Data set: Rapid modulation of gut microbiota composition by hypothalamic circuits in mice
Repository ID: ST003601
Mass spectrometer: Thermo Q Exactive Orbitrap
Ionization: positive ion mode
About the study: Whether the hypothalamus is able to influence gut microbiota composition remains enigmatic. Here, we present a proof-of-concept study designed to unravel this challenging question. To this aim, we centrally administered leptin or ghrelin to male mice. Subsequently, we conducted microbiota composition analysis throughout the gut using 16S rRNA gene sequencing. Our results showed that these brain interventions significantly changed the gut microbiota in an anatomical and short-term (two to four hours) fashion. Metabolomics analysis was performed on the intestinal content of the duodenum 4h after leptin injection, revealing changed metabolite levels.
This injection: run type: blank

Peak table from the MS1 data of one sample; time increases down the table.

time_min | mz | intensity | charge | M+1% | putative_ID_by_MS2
8.08 | 60.045 | 6.7e5 | - | - |
8.08 | 79.029 | 6.0e5 | - | - |
8.13 | 104.071 | 9.9e5 | - | - |
8.35 | 176.113 | 2.4e8 | - | - |
8.35 | 129.105 | 4.3e7 | 1 | 12 |
8.35 | 175.110 | 2.3e7 | - | - |
8.35 | 84.064 | 6.1e6 | - | - |
8.35 | 128.101 | 3.5e6 | - | - |
8.35 | 152.107 | 1.5e6 | - | - |
8.35 | 178.117 | 1.1e6 | - | - |
8.35 | 174.107 | 1.0e6 | - | - |
8.35 | 60.081 | 9.6e5 | 1 | 6 |
8.35 | 84.057 | 9.6e5 | - | - |
8.35 | 83.063 | 9.5e5 | - | - |
8.35 | 141.113 | 9.3e5 | - | - |
8.35 | 114.073 | 8.7e5 | - | - |
8.35 | 140.079 | 7.6e5 | - | - |
8.35 | 124.085 | 6.3e5 | - | - |
8.35 | 158.090 | 6.3e5 | - | - |
8.40 | 60.045 | 6.8e5 | - | - |
8.40 | 110.020 | 6.0e5 | - | - |
8.40 | 72.081 | 5.9e5 | - | - |
8.56 | 139.119 | 2.8e8 | 1 | 0 |
8.56 | 81.045 | 2.0e7 | - | - | C4H5N2+
8.56 | 138.116 | 1.5e7 | - | - |
8.56 | 92.110 | 7.7e6 | - | - |
8.56 | 138.122 | 2.2e6 | - | - |
8.56 | 104.107 | 1.5e6 | 1 | 5 | C5H14NO+
8.61 | 83.060 | 1.2e8 | - | - |
8.61 | 139.125 | 1.6e6 | - | - |
8.61 | 139.123 | 1.2e6 | - | - |
8.61 | 79.990 | 9.6e5 | - | - |
8.61 | 94.053 | 5.6e5 | - | - |
8.61 | 67.042 | 5.5e5 | - | - |
8.67 | 64.016 | 3.2e6 | 1 | 3 |
8.67 | 105.042 | 2.8e6 | 1 | 4 |
8.67 | 182.985 | 1.7e6 | 1 | 4 |
8.67 | 83.058 | 9.0e5 | - | - |
8.67 | 328.321 | 6.9e5 | - | - | C20H42NO2+
8.67 | 108.068 | 6.3e5 | - | - |
8.72 | 82.048 | 9.1e5 | - | - |
8.77 | 84.064 | 5.0e6 | - | - |
8.77 | 270.041 | 8.9e5 | - | - |
8.77 | 139.126 | 7.3e5 | - | - |
8.77 | 110.020 | 6.3e5 | - | - |
8.77 | 137.113 | 5.3e5 | - | - |
8.83 | 140.125 | 7.5e5 | - | - |
8.99 | 146.117 | 2.8e6 | 1 | 7 | C7H16NO2+
9.09 | 60.064 | 1.7e6 | - | - |
9.20 | 156.072 | 1.6e8 | 1 | 0 |
9.20 | 138.049 | 1.1e7 | - | - |
9.20 | 155.069 | 7.4e6 | - | - |
9.20 | 90.091 | 7.2e6 | 1 | 5 |
9.20 | 157.071 | 1.4e6 | - | - |
9.20 | 74.096 | 1.4e6 | - | - |
9.20 | 137.046 | 1.1e6 | - | - | C5H5N4O+
9.20 | 155.075 | 1.1e6 | - | - |
9.20 | 107.065 | 7.5e5 | - | - |
9.20 | 365.056 | 6.7e5 | - | - |
9.20 | 67.042 | 5.3e5 | - | - |
9.25 | 64.016 | 3.9e6 | - | - |
9.25 | 105.042 | 3.4e6 | - | - |
9.25 | 90.055 | 2.9e6 | - | - |
9.25 | 116.071 | 1.8e6 | - | - | C5H10NO2+
9.25 | 104.071 | 1.1e6 | 1 | 5 |
9.25 | 123.055 | 8.6e5 | - | - | C6H7N2O+
9.25 | 76.039 | 5.3e5 | - | - |
9.25 | 245.968 | 5.3e5 | - | - |
9.31 | 83.060 | 7.5e7 | - | - |
9.31 | 100.076 | 2.9e6 | - | - |
9.41 | 81.045 | 1.6e7 | - | - | C4H5N2+
9.52 | 79.990 | 9.4e5 | - | - |
9.57 | 77.091 | 3.7e6 | - | - |
9.57 | 136.097 | 6.5e5 | - | - |
9.63 | 124.100 | 2.2e8 | 1 | 0 |
9.63 | 81.045 | 2.1e7 | - | - | C4H5N2+
9.63 | 123.097 | 9.7e6 | - | - |
9.63 | 123.103 | 1.8e6 | 1 | 17 |
9.63 | 255.022 | 5.7e5 | - | - |
9.63 | 122.093 | 5.6e5 | - | - |
9.68 | 95.060 | 8.4e6 | - | - | C5H7N2+
9.68 | 118.086 | 3.7e6 | - | - | C5H12NO2+
9.68 | 136.062 | 6.4e5 | - | - | C5H6N5+
9.73 | 64.016 | 4.8e6 | - | - |
9.73 | 90.055 | 2.8e6 | - | - |
9.73 | 144.982 | 2.7e6 | 1 | 5 |
9.73 | 116.071 | 1.8e6 | - | - | C5H10NO2+
9.73 | 74.096 | 1.3e6 | - | - |
9.79 | 83.060 | 8.1e7 | 1 | 5 |
9.79 | 120.102 | 7.8e5 | - | - |
9.79 | 107.967 | 5.5e5 | - | - |
9.89 | 130.067 | 2.3e6 | - | - |
9.89 | 79.990 | 1.2e6 | - | - |
9.95 | 192.108 | 7.7e7 | - | - |
9.95 | 145.100 | 6.1e6 | - | - |
9.95 | 191.105 | 5.9e6 | - | - |
9.95 | 174.085 | 5.2e6 | - | - |
10.00 | 90.091 | 4.9e6 | - | - |
10.11 | 104.071 | 8.6e5 | - | - |
10.22 | 122.084 | 2.3e8 | 1 | 0 |
10.22 | 81.045 | 2.0e7 | - | - |
10.22 | 121.081 | 8.0e6 | - | - |
10.22 | 75.076 | 3.5e6 | - | - |
10.22 | 60.056 | 2.6e6 | - | - |
10.22 | 100.076 | 1.7e6 | - | - |
10.22 | 144.066 | 8.8e5 | - | - |
10.27 | 141.113 | 7.6e6 | 1 | 6 |
10.27 | 74.096 | 1.3e6 | - | - |
10.32 | 139.119 | 6.3e6 | - | - |
10.32 | 132.102 | 4.6e6 | - | - | C6H14NO2+
10.32 | 79.990 | 2.8e6 | - | - |
10.43 | 95.060 | 8.7e6 | 1 | 6 |
10.43 | 144.982 | 2.7e6 | - | - |
10.48 | 81.045 | 2.2e7 | 1 | 5 | C4H5N2+
10.48 | 64.016 | 4.7e6 | - | - |
10.48 | 146.980 | 1.3e6 | - | - |
10.48 | 100.076 | 1.1e6 | - | - | C5H10NO+
10.48 | 79.029 | 7.3e5 | - | - |
10.48 | 94.053 | 6.1e5 | 1 | 10 |
10.54 | 123.941 | 8.1e5 | - | - |
10.59 | 151.061 | 4.8e6 | 1 | 7 | C6H7N4O+
10.59 | 139.119 | 3.8e6 | - | - |
10.59 | 156.072 | 2.4e6 | - | - |
10.59 | 104.071 | 1.4e6 | - | - |
10.59 | 137.046 | 1.1e6 | - | - |
10.59 | 121.081 | 7.7e5 | - | - |
10.65 | 83.060 | 5.7e7 | 1 | 5 |
10.65 | 118.086 | 2.5e6 | - | - | C5H12NO2+
10.70 | 95.060 | 8.8e6 | - | - | C5H7N2+
10.70 | 108.068 | 6.7e5 | - | - |
10.76 | 90.091 | 5.3e6 | - | - |
10.76 | 144.982 | 3.0e6 | - | - |
10.76 | 74.096 | 1.8e6 | - | - |
10.76 | 352.321 | 8.0e5 | - | - |
10.76 | 62.060 | 5.9e5 | - | - |
10.81 | 64.016 | 5.1e6 | - | - |
10.91 | 79.990 | 2.9e6 | - | - |
11.07 | 81.045 | 2.2e7 | 1 | 5 | C4H5N2+
11.07 | 94.062 | 1.2e6 | - | - |
11.07 | 79.029 | 6.9e5 | - | - |
11.13 | 74.096 | 1.6e6 | - | - |
11.13 | 104.071 | 8.0e5 | - | - |
11.13 | 137.046 | 7.2e5 | - | - |
11.13 | 84.057 | 5.3e5 | - | - |
11.18 | 169.040 | 2.3e6 | - | - |
11.24 | 83.060 | 6.1e7 | - | - |
11.24 | 125.076 | 1.8e7 | 1 | 0 |
11.24 | 124.073 | 7.1e5 | - | - |
11.29 | 64.016 | 7.1e6 | 1 | 3 |
11.45 | 105.042 | 7.7e6 | - | - | C4H6N2Na+
11.56 | 154.074 | 1.1e7 | - | - |
11.56 | 198.038 | 1.7e6 | - | - |
11.56 | 104.071 | 9.6e5 | 1 | 4 |
11.61 | 64.016 | 7.6e6 | - | - |
11.77 | 81.045 | 2.0e7 | - | - |
11.77 | 64.016 | 8.8e6 | 1 | 3 |
11.77 | 90.091 | 4.7e6 | - | - |
11.77 | 226.951 | 1.4e6 | 1 | 4 |
11.77 | 94.053 | 5.4e5 | - | - |
11.83 | 105.042 | 8.8e6 | 1 | 5 | C4H6N2Na+
11.83 | 79.043 | 2.2e6 | - | - |
11.83 | 158.964 | 1.6e6 | 1 | 2 |
11.83 | 90.977 | 1.2e6 | - | - |
11.93 | 79.043 | 5.5e6 | - | - |
11.93 | 76.039 | 7.3e5 | - | - |
11.99 | 81.045 | 1.9e7 | - | - |
12.04 | 83.060 | 5.9e7 | 1 | 5 |
12.04 | 110.057 | 6.9e6 | - | - |
12.04 | 154.021 | 2.6e6 | - | - |
12.04 | 144.982 | 1.7e6 | - | - |
12.04 | 141.113 | 1.2e6 | - | - |
12.15 | 183.019 | 1.1e6 | - | - |
12.20 | 82.048 | 8.4e5 | - | - |
12.31 | 83.060 | 5.5e7 | - | - |
12.31 | 132.102 | 3.5e6 | - | - |
12.31 | 90.055 | 2.8e6 | - | - |
12.31 | 144.982 | 2.0e6 | - | - |
12.31 | 74.096 | 1.3e6 | - | - |
12.31 | 141.113 | 1.2e6 | - | - |
12.31 | 104.071 | 8.7e5 | - | - |
12.31 | 94.062 | 7.6e5 | - | - |
12.36 | 137.046 | 1.1e6 | - | - |
12.52 | 84.064 | 2.8e6 | - | - |
12.52 | 79.990 | 6.5e5 | - | - |
12.57 | 74.096 | 1.3e6 | - | - |
12.84 | 113.107 | 5.6e5 | 1 | 6 | C6H13N2+
12.90 | 105.042 | 4.9e6 | - | - | C4H6N2Na+
12.90 | 64.016 | 4.9e6 | - | - |
12.90 | 74.096 | 1.2e6 | - | - |
12.90 | 137.046 | 9.6e5 | - | - |
12.95 | 83.060 | 5.2e7 | - | - |
12.95 | 79.990 | 6.0e5 | - | - |
13.00 | 64.016 | 4.3e6 | - | - |
13.16 | 81.045 | 1.8e7 | - | - | C4H5N2+
13.16 | 100.076 | 1.7e6 | - | - |
13.16 | 104.071 | 9.0e5 | - | - |
13.22 | 124.100 | 8.7e5 | - | - |
13.22 | 79.990 | 7.1e5 | - | - |
13.38 | 81.045 | 1.8e7 | - | - | C4H5N2+
13.43 | 132.102 | 1.2e7 | 1 | 6 | C6H14NO2+
